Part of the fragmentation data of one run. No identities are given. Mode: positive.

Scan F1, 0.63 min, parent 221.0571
{221.058, 1000}
{111.045, 353}
{186.089, 222}
{97.068, 182}
{143.076, 137}
{187.087, 122}
{129.085, 119}
{106.008, 115}
{161.000, 100}
{186.114, 91}

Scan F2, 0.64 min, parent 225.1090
{225.110, 1000}
{178.086, 369}
{221.009, 220}
{164.068, 162}
{141.015, 159}
{149.056, 111}
{132.082, 105}
{152.044, 96}
{208.059, 96}
{152.085, 92}

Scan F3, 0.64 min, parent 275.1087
{275.110, 1000}
{259.115, 109}
{189.038, 72}
{260.724, 70}
{90.060, 63}
{259.181, 61}
{85.029, 57}
{213.151, 57}
{247.046, 57}
{101.059, 55}

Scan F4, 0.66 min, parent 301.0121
{221.057, 1000}
{186.090, 422}
{185.080, 236}
{223.053, 192}
{301.014, 151}
{204.036, 88}
{108.068, 78}
{222.062, 75}
{125.960, 51}
{184.072, 51}

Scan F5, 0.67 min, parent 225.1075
{225.110, 1000}
{132.960, 123}
{114.103, 106}
{206.080, 106}
{192.047, 89}
{148.048, 86}
{109.066, 81}
{146.063, 81}
{154.044, 79}
{179.087, 74}

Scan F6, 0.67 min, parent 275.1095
{275.111, 1000}
{259.115, 151}
{217.099, 120}
{120.073, 91}
{178.086, 89}
{206.014, 86}
{195.104, 83}
{184.064, 77}
{193.086, 71}
{196.083, 71}

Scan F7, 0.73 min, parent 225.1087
{225.108, 1000}
{206.081, 143}
{141.053, 72}
{116.951, 69}
{148.079, 67}
{209.130, 67}
{167.973, 65}
{91.046, 61}
{168.985, 61}
{213.977, 59}

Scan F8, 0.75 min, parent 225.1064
{179.068, 1000}
{177.055, 939}
{189.055, 775}
{215.098, 775}
{182.082, 714}
{207.066, 694}
{137.058, 653}
{160.007, 612}
{207.101, 612}
{163.985, 592}

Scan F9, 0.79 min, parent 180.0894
{171.085, 1000}
{159.037, 500}
{93.070, 303}
{109.045, 303}
{151.069, 286}
{174.068, 286}
{164.111, 250}
{115.006, 241}
{147.032, 232}
{96.974, 214}

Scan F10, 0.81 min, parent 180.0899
{171.084, 1000}
{180.090, 472}
{162.092, 159}
{162.052, 157}
{168.070, 157}
{127.043, 135}
{138.057, 121}
{108.084, 115}
{172.085, 113}
{95.051, 102}

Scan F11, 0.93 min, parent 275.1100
{275.107, 1000}
{196.074, 100}
{107.084, 92}
{99.083, 79}
{215.098, 76}
{195.078, 74}
{82.037, 71}
{107.048, 63}
{142.956, 63}
{170.962, 61}

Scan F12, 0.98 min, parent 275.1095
{275.109, 1000}
{133.101, 57}
{217.106, 42}
{259.118, 42}
{212.120, 39}
{211.042, 36}
{164.035, 35}
{222.040, 35}
{233.061, 35}
{230.148, 33}

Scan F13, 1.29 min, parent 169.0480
{169.049, 1000}
{141.054, 440}
{123.079, 170}
{126.031, 157}
{151.073, 149}
{154.029, 85}
{131.973, 77}
{108.021, 75}
{113.969, 72}
{128.017, 72}

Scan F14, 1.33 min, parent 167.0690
{167.071, 1000}
{125.984, 113}
{141.056, 110}
{99.044, 103}
{152.038, 95}
{140.022, 90}
{149.058, 90}
{123.075, 85}
{93.062, 82}
{111.043, 74}

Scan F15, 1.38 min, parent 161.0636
{161.063, 1000}
{139.056, 191}
{147.049, 163}
{126.043, 145}
{138.046, 127}
{120.033, 114}
{117.016, 103}
{141.956, 96}
{105.073, 83}
{156.038, 80}

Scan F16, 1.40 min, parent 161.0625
{161.063, 1000}
{126.045, 168}
{138.047, 109}
{139.053, 76}
{147.048, 69}
{138.018, 67}
{148.052, 67}
{104.030, 46}
{145.004, 46}
{92.948, 44}

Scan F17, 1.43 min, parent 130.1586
{130.159, 1000}
{88.942, 52}

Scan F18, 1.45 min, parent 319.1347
{319.136, 1000}
{173.133, 74}
{257.138, 66}
{303.132, 62}
{283.160, 60}
{237.111, 56}
{222.047, 49}
{300.024, 49}
{99.046, 47}
{101.022, 47}

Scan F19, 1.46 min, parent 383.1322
{383.134, 1000}
{183.097, 271}
{223.087, 265}
{169.090, 186}
{323.064, 110}
{191.056, 104}
{331.222, 101}
{185.040, 85}
{195.068, 82}
{294.089, 79}

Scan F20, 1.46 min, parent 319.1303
{303.144, 1000}
{81.071, 613}
{155.987, 581}
{176.107, 533}
{199.024, 533}
{228.101, 500}
{317.127, 500}
{181.094, 484}
{225.093, 468}
{209.038, 436}

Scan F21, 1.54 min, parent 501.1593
{501.161, 1000}
{453.485, 101}
{193.131, 98}
{185.083, 95}
{421.062, 87}
{202.978, 81}
{336.153, 81}
{381.904, 81}
{310.060, 78}
{186.081, 73}

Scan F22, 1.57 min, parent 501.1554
{501.159, 1000}
{137.055, 85}
{283.046, 64}
{240.013, 63}
{199.024, 56}
{369.109, 56}
{499.126, 49}
{154.057, 46}
{331.097, 46}
{203.043, 44}

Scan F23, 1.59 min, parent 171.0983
{171.100, 1000}
{84.960, 171}
{130.027, 115}
{93.074, 108}
{93.036, 102}
{125.092, 95}
{141.050, 89}
{130.981, 82}
{131.013, 72}
{143.994, 72}

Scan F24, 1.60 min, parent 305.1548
{305.156, 1000}
{137.058, 240}
{138.063, 37}
{181.067, 12}
{273.116, 12}
{282.009, 9}
{137.030, 9}
{213.083, 8}
{193.079, 8}
{198.077, 8}

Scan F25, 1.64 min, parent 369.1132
{369.112, 1000}
{321.118, 831}
{167.066, 529}
{137.057, 409}
{322.123, 221}
{151.043, 172}
{145.019, 156}
{168.073, 133}
{259.062, 120}
{205.083, 117}

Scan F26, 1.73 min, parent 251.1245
{251.126, 1000}
{228.061, 117}
{207.054, 62}
{195.018, 57}
{218.034, 53}
{232.093, 52}
{141.054, 50}
{168.024, 50}
{204.045, 47}
{181.089, 45}

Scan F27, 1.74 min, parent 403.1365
{403.138, 1000}
{378.004, 168}
{167.070, 136}
{223.136, 128}
{179.107, 125}
{346.988, 123}
{377.080, 105}
{137.061, 98}
{236.996, 85}
{366.128, 83}

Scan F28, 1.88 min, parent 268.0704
{185.083, 1000}
{259.065, 920}
{153.050, 850}
{125.023, 510}
{186.073, 510}
{268.067, 470}
{209.120, 430}
{185.057, 420}
{98.991, 400}
{97.026, 380}

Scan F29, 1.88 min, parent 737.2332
{498.148, 1000}
{517.121, 479}
{185.079, 439}
{501.160, 418}
{499.150, 293}
{506.149, 162}
{347.134, 159}
{385.111, 156}
{403.103, 122}
{494.147, 119}

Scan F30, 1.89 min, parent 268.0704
{153.055, 1000}
{185.081, 988}
{257.010, 802}
{97.030, 704}
{251.115, 691}
{234.993, 605}
{226.900, 593}
{221.076, 568}
{226.958, 543}
{123.077, 531}

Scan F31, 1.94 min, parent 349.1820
{185.080, 1000}
{349.184, 607}
{153.053, 189}
{186.083, 135}
{154.060, 94}
{126.061, 45}
{125.059, 28}
{139.035, 25}
{187.083, 24}
{167.069, 14}

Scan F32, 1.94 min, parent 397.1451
{167.070, 1000}
{397.148, 628}
{209.078, 380}
{345.131, 222}
{333.134, 195}
{331.104, 130}
{363.176, 116}
{366.997, 104}
{234.084, 89}
{168.067, 81}

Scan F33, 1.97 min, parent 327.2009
{327.202, 1000}
{89.059, 896}
{133.085, 894}
{177.112, 448}
{283.177, 131}
{134.088, 85}
{107.045, 82}
{239.150, 79}
{221.134, 73}
{185.082, 63}

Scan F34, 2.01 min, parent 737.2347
{498.149, 1000}
{498.652, 581}
{499.153, 250}
{185.082, 234}
{517.125, 158}
{501.160, 123}
{453.129, 88}
{499.651, 85}
{351.060, 75}
{403.100, 59}

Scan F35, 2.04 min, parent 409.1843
{409.184, 1000}
{365.150, 396}
{209.078, 122}
{223.097, 71}
{233.071, 70}
{222.087, 60}
{321.104, 55}
{294.122, 52}
{189.037, 46}
{310.125, 46}

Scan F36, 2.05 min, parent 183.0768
{183.077, 1000}
{161.063, 197}
{141.957, 158}
{159.970, 134}
{139.051, 52}
{130.966, 30}
{154.058, 30}
{148.976, 27}
{148.054, 25}
{146.075, 21}

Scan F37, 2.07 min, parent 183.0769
{183.077, 1000}
{161.065, 309}
{159.968, 114}
{141.957, 113}
{113.963, 80}
{139.053, 51}
{90.947, 37}
{131.971, 33}
{130.964, 28}
{163.030, 26}

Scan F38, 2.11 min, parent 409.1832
{409.184, 1000}
{391.195, 108}
{407.190, 90}
{209.079, 60}
{278.160, 32}
{353.871, 26}
{267.158, 24}
{402.034, 24}
{242.052, 23}
{225.049, 23}

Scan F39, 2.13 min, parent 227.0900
{181.049, 1000}
{227.092, 960}
{155.070, 653}
{209.080, 243}
{140.045, 179}
{182.052, 94}
{142.021, 59}
{123.045, 54}
{147.080, 47}
{147.040, 46}

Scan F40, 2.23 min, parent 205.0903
{205.090, 1000}
{183.076, 149}
{161.061, 63}
{189.041, 44}
{145.016, 21}
{152.058, 21}
{139.054, 20}
{81.067, 19}
{163.027, 19}
{91.043, 19}

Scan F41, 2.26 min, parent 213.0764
{213.076, 1000}
{195.095, 219}
{183.082, 178}
{205.016, 175}
{180.041, 140}
{126.046, 137}
{195.130, 134}
{167.069, 131}
{147.035, 128}
{173.032, 122}

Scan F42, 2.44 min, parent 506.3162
{489.290, 1000}
{490.292, 322}
{265.140, 202}
{177.110, 160}
{163.076, 151}
{133.084, 136}
{89.058, 132}
{267.156, 124}
{181.045, 120}
{503.263, 84}

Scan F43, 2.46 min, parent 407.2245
{407.226, 1000}
{405.208, 192}
{206.958, 89}
{166.964, 36}
{148.950, 29}
{307.046, 28}
{196.093, 27}
{203.034, 19}
{224.968, 19}
{322.157, 18}

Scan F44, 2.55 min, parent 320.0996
{249.110, 1000}
{174.968, 351}
{159.081, 239}
{320.097, 213}
{187.071, 194}
{167.069, 181}
{225.107, 178}
{181.050, 161}
{284.156, 155}
{269.007, 138}

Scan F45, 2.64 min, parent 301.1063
{301.109, 1000}
{299.146, 503}
{137.059, 480}
{173.096, 269}
{177.054, 265}
{241.086, 225}
{127.074, 221}
{267.190, 201}
{158.101, 198}
{198.067, 198}

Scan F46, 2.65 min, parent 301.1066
{301.106, 1000}
{299.151, 197}
{127.076, 141}
{181.060, 141}
{281.089, 119}
{283.151, 119}
{281.138, 109}
{169.061, 107}
{249.179, 105}
{155.112, 90}

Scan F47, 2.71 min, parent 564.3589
{564.360, 1000}
{547.333, 782}
{89.059, 311}
{133.085, 289}
{177.110, 161}
{548.335, 136}
{221.138, 51}
{549.332, 47}
{87.044, 32}
{353.220, 27}

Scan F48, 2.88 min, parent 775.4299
{775.430, 1000}
{771.477, 30}
{772.478, 17}
{754.449, 12}
{133.085, 7}
{755.458, 6}
{773.482, 5}

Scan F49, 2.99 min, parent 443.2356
{443.235, 1000}
{440.728, 182}
{440.225, 84}
{89.059, 69}
{441.229, 65}
{133.085, 63}
{432.243, 46}
{432.747, 39}
{349.185, 35}
{441.728, 29}

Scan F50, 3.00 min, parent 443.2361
{443.236, 1000}
{440.730, 174}
{440.227, 76}
{89.060, 66}
{432.246, 63}
{441.231, 58}
{133.085, 53}
{432.742, 32}
{177.110, 29}
{349.183, 26}

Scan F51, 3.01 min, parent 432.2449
{89.060, 1000}
{133.085, 941}
{177.114, 297}
{393.206, 202}
{405.211, 170}
{349.182, 159}
{261.130, 117}
{269.149, 114}
{101.058, 114}
{166.087, 109}

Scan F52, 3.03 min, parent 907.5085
{907.509, 1000}
{903.551, 22}
{904.557, 13}
{886.529, 9}
{133.085, 8}
{89.058, 8}
{177.110, 7}
{905.562, 5}

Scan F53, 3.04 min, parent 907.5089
{907.508, 1000}
{903.555, 32}
{904.561, 17}
{133.084, 10}
{89.059, 8}
{177.110, 7}
{905.546, 6}

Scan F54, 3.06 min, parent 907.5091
{907.508, 1000}
{903.558, 32}
{904.553, 16}
{133.085, 12}
{177.111, 8}
{167.068, 7}
{886.527, 6}
{462.239, 5}

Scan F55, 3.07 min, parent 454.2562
{133.085, 1000}
{89.059, 771}
{177.112, 372}
{454.257, 184}
{101.060, 183}
{452.238, 115}
{134.087, 103}
{437.239, 101}
{393.210, 99}
{144.077, 91}

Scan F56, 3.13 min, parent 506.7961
{181.048, 1000}
{498.285, 870}
{133.085, 686}
{89.059, 625}
{498.785, 553}
{177.111, 367}
{487.291, 224}
{499.290, 188}
{437.238, 187}
{393.208, 182}

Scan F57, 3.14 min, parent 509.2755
{509.275, 1000}
{506.266, 250}
{506.767, 148}
{181.049, 130}
{498.283, 86}
{498.786, 80}
{89.059, 77}
{507.266, 68}
{133.085, 59}
{177.110, 41}

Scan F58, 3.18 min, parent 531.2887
{531.289, 1000}
{528.279, 217}
{528.782, 177}
{133.085, 96}
{520.797, 94}
{520.295, 85}
{89.060, 73}
{529.282, 71}
{177.111, 31}
{481.261, 31}

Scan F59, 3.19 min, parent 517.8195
{89.060, 1000}
{133.085, 940}
{177.110, 377}
{221.136, 168}
{481.259, 167}
{509.308, 142}
{437.238, 111}
{247.135, 107}
{517.815, 106}
{101.058, 104}

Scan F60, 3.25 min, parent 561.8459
{89.060, 1000}
{133.085, 909}
{177.111, 351}
{553.331, 235}
{561.845, 187}
{481.261, 178}
{553.832, 166}
{525.290, 165}
{437.235, 146}
{537.293, 136}
